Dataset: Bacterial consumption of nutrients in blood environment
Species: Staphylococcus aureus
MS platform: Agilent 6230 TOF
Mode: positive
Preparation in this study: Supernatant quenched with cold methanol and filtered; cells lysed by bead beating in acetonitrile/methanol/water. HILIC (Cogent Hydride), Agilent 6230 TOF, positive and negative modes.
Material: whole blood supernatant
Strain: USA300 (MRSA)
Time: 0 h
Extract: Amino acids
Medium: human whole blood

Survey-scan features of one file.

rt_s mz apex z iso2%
460 147.078 5.7e4 1 -
469 184.098 5.5e4 - -
470 200.072 1.4e5 - -
470 242.930 7.0e4 - -
476 162.115 5.9e5 - -
479 174.941 6.1e4 - -
489 140.071 5.1e5 - -
489 257.152 1.3e5 - -
490 181.100 9.9e4 - -
491 156.045 1.4e6 1 8
491 118.088 4.0e5 - -
491 273.127 8.3e4 1 11
493 177.138 1.1e5 1 -
496 204.127 8.5e4 1 -
506 106.953 1.7e5 - -
509 141.117 7.9e4 - -
514 164.997 5.4e4 - -
517 147.981 1.1e5 - -
520 82.034 5.2e4 - -
524 60.057 9.0e4 - -
535 140.072 4.9e5 1 -
535 273.127 3.4e5 1 9
535 257.153 2.8e5 1 -
535 177.139 1.7e5 - -
535 181.100 9.8e4 - -
536 156.046 2.1e6 1 8
536 118.089 8.7e5 - -
536 119.103 7.1e4 1 -
537 191.180 1.1e5 1 -
539 371.248 1.2e6 1 3
540 927.661 6.0e4 1 20
542 483.321 1.3e5 2 -
548 131.158 1.4e5 - -
548 367.237 1.0e5 - -
548 190.909 6.1e4 - -
548 132.135 5.9e4 - -
550 229.163 7.3e4 1 -
551 254.160 6.3e5 1 3
551 399.120 1.3e5 1 -
551 98.004 7.6e4 - -
